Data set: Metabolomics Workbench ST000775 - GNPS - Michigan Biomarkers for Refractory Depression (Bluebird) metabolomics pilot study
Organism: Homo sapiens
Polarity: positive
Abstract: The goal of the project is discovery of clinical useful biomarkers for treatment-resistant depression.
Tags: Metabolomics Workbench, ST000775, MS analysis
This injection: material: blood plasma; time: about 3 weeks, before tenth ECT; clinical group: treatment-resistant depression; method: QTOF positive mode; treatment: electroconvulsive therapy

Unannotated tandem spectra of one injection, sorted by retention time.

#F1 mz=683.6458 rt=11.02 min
666.472 (999), 59.065 (706), 666.443 (609), 237.090 (531), 195.035 (524), 427.006 (500), 609.385 (418), 369.355 (302), 623.329 (302), 341.012 (223)

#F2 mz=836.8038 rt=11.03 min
563.534 (999), 836.795 (547), 537.521 (523), 577.518 (153), 819.776 (124), 565.552 (75), 551.501 (46), 591.566 (24), 549.486 (21)

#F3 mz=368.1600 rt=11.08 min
307.981 (999), 351.288 (564), 195.039 (420), 333.275 (420), 351.228 (410), 102.093 (398), 149.023 (280), 308.018 (211), 333.293 (200), 333.204 (170)

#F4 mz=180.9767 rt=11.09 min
98.976 (999), 164.135 (401), 61.067 (376), 180.978 (316), 122.985 (278), 71.957 (199), 98.996 (156), 64.930 (151), 139.973 (148), 121.130 (138)

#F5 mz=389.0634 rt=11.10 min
195.037 (999), 116.969 (290), 371.054 (201), 389.065 (70), 134.979 (48)

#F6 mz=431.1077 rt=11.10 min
237.083 (999), 195.036 (711), 116.968 (174), 431.110 (95), 134.979 (32)

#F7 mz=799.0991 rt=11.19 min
411.046 (999), 217.018 (652), 605.074 (238), 799.104 (165), 587.068 (32), 393.037 (28)

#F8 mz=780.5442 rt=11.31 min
780.555 (999), 597.485 (113), 721.461 (77), 509.460 (58), 763.747 (56), 721.490 (39), 745.621 (34), 575.507 (32), 211.203 (29), 475.335 (22)

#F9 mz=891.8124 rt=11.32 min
618.588 (999), 594.586 (914), 592.563 (842), 591.540 (599), 593.588 (581), 617.588 (461), 646.614 (426), 620.610 (381), 603.522 (373), 618.561 (367)

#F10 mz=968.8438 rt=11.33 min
671.628 (999), 669.617 (568), 951.877 (436), 671.573 (254), 601.515 (103), 599.502 (97), 697.643 (40), 369.349 (39), 883.766 (35), 669.557 (35)

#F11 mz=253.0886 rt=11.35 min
195.037 (999), 116.969 (766), 59.063 (444), 253.089 (119), 134.979 (65), 88.937 (33), 193.004 (30), 114.953 (24), 152.989 (21)

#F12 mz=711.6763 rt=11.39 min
711.680 (999), 59.062 (370), 195.034 (16)

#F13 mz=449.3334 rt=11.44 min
59.063 (999), 449.338 (761), 195.034 (471), 255.093 (162), 239.002 (146), 197.037 (119), 432.299 (118), 116.969 (117), 196.036 (96), 387.099 (93)

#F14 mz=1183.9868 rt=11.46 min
1183.996 (999), 429.373 (813), 445.369 (252), 430.379 (25), 503.421 (21)

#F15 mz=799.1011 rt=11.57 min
411.047 (999), 217.018 (575), 605.073 (335), 799.102 (193), 587.060 (45), 393.033 (28)

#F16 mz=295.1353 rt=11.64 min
237.084 (999), 195.036 (948), 116.968 (577), 134.979 (77), 295.136 (43), 196.039 (37), 152.987 (22)

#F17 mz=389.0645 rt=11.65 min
195.037 (999), 116.969 (287), 371.054 (208), 389.064 (74), 134.979 (37)

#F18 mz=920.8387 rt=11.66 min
623.575 (999), 920.838 (902), 369.354 (108), 647.582 (86), 647.560 (48), 535.473 (24), 367.335 (23)

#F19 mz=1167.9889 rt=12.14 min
429.372 (999), 1167.995 (923), 445.367 (368), 503.422 (52), 430.379 (28)

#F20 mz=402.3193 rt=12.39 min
385.302 (999), 341.944 (413), 256.965 (391), 385.224 (308), 283.266 (255), 281.960 (242), 237.967 (210), 156.963 (196), 259.067 (178), 344.078 (172)

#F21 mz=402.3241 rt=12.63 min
385.303 (999), 341.948 (416), 256.966 (380), 283.269 (290), 385.237 (276), 281.961 (255), 344.080 (255), 384.330 (241), 237.969 (199), 342.091 (178)

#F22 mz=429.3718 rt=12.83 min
429.372 (999), 371.054 (654), 383.330 (302), 195.036 (286), 165.091 (180), 116.969 (82), 329.008 (79), 235.067 (70), 371.163 (47), 268.948 (46)

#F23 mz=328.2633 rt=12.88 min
328.266 (999), 195.036 (466), 286.220 (274), 75.027 (191), 293.210 (183), 117.073 (170), 311.222 (164), 116.968 (125), 184.984 (73), 311.188 (69)

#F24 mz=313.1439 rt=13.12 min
149.023 (999), 91.056 (822), 313.146 (312), 205.086 (264), 269.035 (191), 105.029 (157), 295.087 (126), 226.989 (115), 296.188 (85), 187.032 (68)

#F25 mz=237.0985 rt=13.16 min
116.968 (999), 195.036 (699), 134.978 (89), 88.938 (69), 114.952 (48), 152.989 (29)

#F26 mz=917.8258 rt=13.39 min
917.823 (999), 59.062 (66), 822.478 (17), 832.590 (15), 832.557 (13), 822.513 (13), 857.529 (9), 835.673 (9), 852.512 (8), 613.899 (7)

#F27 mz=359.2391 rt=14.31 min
359.240 (999), 342.096 (179), 238.999 (154), 217.019 (93), 299.014 (87), 298.952 (64), 341.307 (46), 257.968 (40), 256.965 (23), 301.074 (17)

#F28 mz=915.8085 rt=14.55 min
915.810 (999), 721.484 (127), 59.063 (83), 733.879 (27), 811.969 (24), 721.572 (24), 775.758 (20), 253.094 (14), 217.017 (14), 830.700 (14)

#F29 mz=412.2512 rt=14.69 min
218.021 (999), 217.018 (988), 232.982 (691), 293.004 (659), 352.042 (345), 250.994 (106), 412.247 (95), 148.888 (84), 100.112 (82), 311.012 (79)

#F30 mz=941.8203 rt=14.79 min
941.820 (999), 881.578 (71), 59.063 (34), 747.607 (28), 881.820 (26), 881.694 (22), 881.906 (22), 881.786 (15), 856.694 (12), 856.613 (12)

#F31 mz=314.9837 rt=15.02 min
256.967 (999), 232.989 (896), 254.976 (821), 280.234 (400), 297.246 (300), 227.022 (284), 159.030 (274), 59.063 (267), 298.269 (263), 194.959 (253)

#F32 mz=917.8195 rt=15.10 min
917.823 (999), 59.063 (60), 840.473 (19), 882.543 (17), 832.554 (14), 613.904 (13), 822.476 (13), 835.657 (11), 195.042 (9), 832.581 (7)

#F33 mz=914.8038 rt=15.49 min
914.797 (999), 59.063 (34), 854.924 (17), 810.793 (12), 832.588 (8)

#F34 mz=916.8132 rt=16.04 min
916.807 (999), 59.063 (65), 881.579 (62), 722.501 (52), 831.654 (51), 821.475 (50), 839.488 (50), 722.474 (29), 856.868 (29), 856.542 (24)

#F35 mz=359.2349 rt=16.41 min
359.240 (999), 342.097 (189), 238.999 (154), 299.010 (129), 217.017 (92), 298.953 (60), 341.305 (52), 256.962 (38), 257.971 (37), 298.886 (22)

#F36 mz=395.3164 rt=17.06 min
201.043 (999), 335.050 (443), 232.983 (420), 59.062 (138), 293.003 (136), 269.031 (107), 195.038 (103), 140.986 (98), 290.942 (79), 219.054 (78)

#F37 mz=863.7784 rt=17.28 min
863.775 (999), 59.063 (48), 781.553 (32), 803.586 (29), 578.501 (14), 805.534 (12), 564.505 (12), 590.514 (11), 393.026 (9), 803.494 (8)

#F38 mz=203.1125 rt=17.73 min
101.010 (999), 82.999 (984), 143.056 (796), 143.029 (361), 203.113 (240), 101.952 (190), 161.065 (173), 111.005 (133), 119.020 (81), 125.027 (62)

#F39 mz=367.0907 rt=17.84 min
309.040 (999), 367.093 (847), 59.063 (695), 263.017 (340), 340.088 (105), 220.971 (88), 195.036 (78), 164.921 (51), 307.002 (38), 105.029 (30)

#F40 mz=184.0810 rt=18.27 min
82.999 (999), 101.009 (677), 124.025 (660), 143.056 (278), 111.002 (144), 142.033 (114), 161.067 (85), 143.025 (82), 184.082 (80), 119.021 (46)

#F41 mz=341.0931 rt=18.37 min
341.095 (999), 296.959 (247), 214.953 (221), 158.998 (106), 258.962 (104), 220.941 (99), 98.975 (69), 229.044 (61), 221.025 (58), 260.956 (51)

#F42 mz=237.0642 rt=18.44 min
116.968 (999), 195.035 (898), 98.976 (246), 158.997 (130), 134.979 (74), 88.937 (67), 159.034 (67), 114.953 (40), 152.988 (33), 219.055 (27)

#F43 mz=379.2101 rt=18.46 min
214.953 (999), 258.962 (368), 256.965 (217), 256.999 (137), 196.944 (114), 154.934 (77), 319.004 (72), 172.943 (66), 275.012 (63), 232.963 (59)

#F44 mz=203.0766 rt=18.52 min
101.009 (999), 82.999 (913), 143.056 (673), 143.020 (393), 203.078 (120), 111.005 (98), 161.068 (95), 155.082 (79), 167.083 (70), 125.071 (69)

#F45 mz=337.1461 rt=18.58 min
216.949 (999), 279.094 (412), 256.964 (409), 277.020 (147), 214.955 (130), 234.958 (119), 337.142 (118), 59.063 (109), 98.975 (100), 174.939 (79)

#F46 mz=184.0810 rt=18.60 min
82.998 (999), 101.008 (649), 124.025 (597), 143.056 (271), 143.017 (157), 184.085 (115), 142.034 (92), 59.063 (73), 161.066 (66), 119.025 (50)

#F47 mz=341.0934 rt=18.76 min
341.097 (999), 296.958 (167), 214.956 (118), 98.976 (54), 158.997 (51), 258.961 (46), 152.063 (46), 258.971 (45), 229.044 (42), 220.946 (37)

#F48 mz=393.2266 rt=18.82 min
149.024 (999), 374.941 (579), 376.260 (417), 293.004 (376), 216.951 (317), 232.978 (257), 256.965 (157), 272.938 (155), 272.960 (131), 271.940 (123)
